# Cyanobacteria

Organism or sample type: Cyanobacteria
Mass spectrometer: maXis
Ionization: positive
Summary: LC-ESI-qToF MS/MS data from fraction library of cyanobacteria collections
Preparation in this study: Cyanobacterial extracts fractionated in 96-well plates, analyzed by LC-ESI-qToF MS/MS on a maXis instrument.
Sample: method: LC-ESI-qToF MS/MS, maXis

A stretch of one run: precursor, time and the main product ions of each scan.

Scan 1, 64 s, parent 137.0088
# over 25%
97.992 106.998 116.004
# 5 to 25%
91.982 98.992 98.016 100.006 125.026 105.978 107.976 128.016 125.006 123.991 117.013 99.989 114.987 89.000 89.977 117.980 90.984
# up to 5%
116.996 116.929 96.007 108.996 109.010 120.988 116.965

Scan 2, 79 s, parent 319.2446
# over 25%
162.972 240.985
# 5 to 25%
180.984 163.974 258.999 241.992 164.924 80.953 317.138 108.110 198.991
# up to 5%
244.969 164.966 166.964 170.970 180.935 197.017 218.974 260.995 243.998 242.981 162.920

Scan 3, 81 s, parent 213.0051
# over 25%
137.000 176.006 146.004 106.997
# 5 to 25%
97.992 139.075 135.053 147.000 98.986 138.002 107.996 166.968 177.040 193.950 134.951 211.166 132.097 116.004 196.959
# up to 5%
101.002 147.817

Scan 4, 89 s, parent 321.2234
# over 25%
162.972 240.985
# 5 to 25%
242.982 319.222 241.992 180.985 164.969 238.041 131.072 238.112 163.975 145.110 241.029 319.115
# up to 5%
265.247 223.167 315.103 120.980 166.966 244.935 228.915 243.992 152.987 244.971 126.051 258.993 182.979

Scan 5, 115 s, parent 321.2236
# over 25%
162.972 240.987
# 5 to 25%
241.989 180.981 149.957 319.218 164.965 244.981 170.024 206.018 183.960 204.965 279.920 168.918 188.124 88.951 161.968 242.924 242.996 247.011 184.982 258.992 181.984
# up to 5%
163.976

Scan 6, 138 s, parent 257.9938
# over 25%
178.944 179.962 134.952
# 5 to 25%
196.958 256.260 162.972 181.957 97.096 245.281 95.089 189.162 177.167 152.965 228.990 198.921 103.071 124.004 173.934 209.227 101.945 139.110 177.944 180.062 100.928 176.937 212.090 255.910 235.032

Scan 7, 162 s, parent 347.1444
# over 25%
178.046
# 5 to 25%
329.102 192.061 235.126 253.100 234.068 162.975 264.961 277.041 225.220 114.885 175.114 271.061 302.083 322.108 345.226 145.101 188.938 134.998 235.074 236.083 270.069 179.970 248.897 299.071 192.943 218.044 268.873

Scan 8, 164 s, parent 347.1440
# over 25%
178.046
# 5 to 25%
345.234 235.072 179.050 329.109 345.177 192.060 263.929 234.072 136.087 310.945 152.004 276.018 264.020 308.797 328.881 266.945 150.909 136.975 213.056 284.995 288.054 223.078 301.078 114.057 166.048 194.833 207.893

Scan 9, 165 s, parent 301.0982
# over 25%
162.974 240.989 299.060 223.940 265.192 230.067 168.032 179.960 223.113 239.062 283.166 292.033 194.880 208.043 249.067 258.251 242.001 161.935 198.007 212.960 262.150 133.943 138.037 151.962 221.055 221.117 238.976 261.004

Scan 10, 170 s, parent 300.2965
# over 25%
223.940 257.246 141.144 162.972 240.985 206.027 244.216 140.141 291.757 134.975 222.005 220.929 258.973 140.164 138.025 257.186 265.127 99.077 159.955 185.036 221.194 239.064 246.048 261.178 262.012 264.238 285.170 179.968

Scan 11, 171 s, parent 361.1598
# over 25%
329.107 285.082 315.091 192.062 359.116 287.064 340.993
# 5 to 25%
207.081 283.280 287.193 300.081 321.049 288.023 302.932 330.116 321.916 331.075 359.046 296.146 320.104 343.152 105.067 250.064 205.978 222.997 238.935 248.088 359.240

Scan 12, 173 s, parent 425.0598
# over 25%
347.121 178.044
# 5 to 25%
136.036 348.123 407.022 301.112 385.233 124.119 319.709 307.155 311.990 316.012 423.219 320.083 234.076 240.023 306.942 158.962 293.862 169.091 251.895 388.707 269.976 345.107 172.993 201.111 288.922 299.059

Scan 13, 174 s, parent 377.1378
# over 25%
375.151 301.073 262.099
# 5 to 25%
343.082 347.105 193.070 153.014 281.121 375.250 269.144 264.039 346.097 344.119 145.070 299.144 319.060 190.216 222.980 275.923 175.951 183.035 223.075 308.794 178.944 262.064 300.271 178.050 205.059

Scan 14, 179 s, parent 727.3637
# over 25%
375.151
# 5 to 25%
376.155 192.059 329.108 287.065 262.105
# up to 5%
377.155 220.097 330.112 347.121 288.923 296.114 475.500 331.111 442.845 198.110 300.062 679.388 408.201 375.014 391.137 262.257 290.067 316.097 422.134 216.053 295.852 411.941

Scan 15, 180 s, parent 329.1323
# over 25%
248.979 286.283 230.061 174.089 211.082 252.051 213.963 318.135 231.909 260.050 187.107 234.045 243.011 139.108 164.964 195.119 208.132 210.811 213.114 253.224 247.070 280.921 225.152 247.017 285.271 326.154 134.977 142.058

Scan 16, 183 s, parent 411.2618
# over 25%
365.191 200.068 149.069 153.088 264.165 223.140 286.849 290.087 145.096 279.122 368.142 185.131 234.112 277.223 311.117 335.096 370.104 409.240 310.106 201.091 245.044 283.066 224.957 254.096 259.104 276.955 329.831 332.047

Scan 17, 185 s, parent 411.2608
# over 25%
365.191 164.104 262.156 281.177 316.065 330.120 331.079 207.985 148.072 353.195 140.037 174.086 358.699 375.215 296.108 175.948 227.124 334.940 374.879 375.133 244.966 310.177 123.042 189.141 305.104 339.102 189.064 305.160

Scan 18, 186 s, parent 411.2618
# over 25%
365.191 336.001 366.194 110.035 335.202 174.023 409.307 236.095 409.165 337.173 149.054 273.091 147.997 277.919 248.116 264.172 209.855 336.186 290.905 256.975 259.008 334.940 186.082 226.099 375.187 154.045 287.112 225.074

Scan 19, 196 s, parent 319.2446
# over 25%
162.972 240.986
# 5 to 25%
180.980 242.984 163.013 244.228 159.128 260.050 134.974 149.091 317.208 178.944 239.009 241.106 317.121
# up to 5%
164.966 208.120 241.984 114.084 281.170 295.071 163.979 118.985 258.019 317.166 258.995 277.054

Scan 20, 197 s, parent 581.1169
# over 25%
452.093 394.047 454.089 378.997 416.111 487.720
# 5 to 25%
158.957 455.122 254.934 418.126 562.105 578.105 160.131 268.067 344.857 419.129 247.900 258.867 397.050 567.284 335.978 395.034 109.072 264.039 279.062 376.193 411.012 521.211

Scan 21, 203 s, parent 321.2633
# over 25%
162.972 275.201
# 5 to 25%
242.982 240.986 163.976 180.982 276.200 177.128 244.979 303.238 175.067 134.975 168.104 121.061 130.076 187.138 305.246 97.063 281.034 109.062 160.114 223.063 243.979 123.115 163.115 225.145 132.961 164.966

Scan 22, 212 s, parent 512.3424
# over 25%
476.203 93.066 481.822 282.156 467.844 509.307 287.878 435.279 510.390 437.196 468.293 469.290 360.204 487.257 379.257 478.133 481.158 358.887 161.004 262.066 340.187 488.024 172.031 353.235 374.212 217.116 230.088 350.201

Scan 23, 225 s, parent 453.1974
# over 25%
187.102 234.014 213.062 201.035 437.284 330.992 345.243 152.963 225.850 237.084 373.218 451.342 301.171 296.982 410.666

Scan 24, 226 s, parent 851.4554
# over 25%
437.192 438.195
# 5 to 25%
498.289 439.204 630.809 301.174 265.934 779.812 162.909 379.238 717.120 843.395 348.074 440.204 358.989 587.939 305.953 601.715
# up to 5%
438.897

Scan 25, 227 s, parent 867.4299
# over 25%
453.166 454.169
# 5 to 25%
455.173 453.280 699.913 790.312 288.162 586.776 724.676 737.300 809.858 323.826 744.391 241.131 353.782 669.068 802.489 802.574 509.074 743.854 775.527 823.143 384.200 401.820
# up to 5%
454.261

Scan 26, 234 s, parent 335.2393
# over 25%
179.961 257.978 178.947
# 5 to 25%
333.156 305.189 295.144 296.090 70.073 135.955 239.059 275.999 333.207 297.105 258.272 164.938 212.122 123.080 236.117 298.955 133.079 182.076 261.137 256.965 319.095 289.181 153.089 276.138 283.208

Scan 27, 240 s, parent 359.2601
# over 25%
226.953 280.004 125.012 162.972 282.919 171.134 153.069 262.908 133.062 328.257 177.891 357.183 301.050 317.014 199.121 157.119 212.993 249.142 279.907 134.064 151.093 245.930 279.029 251.946 288.918 301.206 220.925 279.196

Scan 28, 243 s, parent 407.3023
# over 25%
405.255 241.199 369.140 315.361 361.238 272.925 370.073 200.121 332.936 203.171 362.239 236.040 263.124 323.178 320.243 140.912 197.973 251.062 318.820 254.810 320.215 345.941 358.231 393.288 219.035 277.936 251.943 360.888

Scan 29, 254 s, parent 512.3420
# over 25%
344.193 356.160 415.694 361.017 405.863 414.915 376.012 418.824 267.133 278.148 343.370 357.170 382.088 472.138 310.976 382.186 455.197 462.770 376.222 310.758 415.243 423.333 489.146 206.824 226.953 354.838 366.677 370.851

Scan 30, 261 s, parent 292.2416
# over 25%
273.222 53.051 175.996 164.968 200.029 141.146 202.874 106.994 129.997 214.915 215.033 248.895 252.125 281.138 101.004 139.997 282.130 158.965 212.078 218.156 283.046 160.131 229.995 265.072 290.118 290.195 150.953 163.074
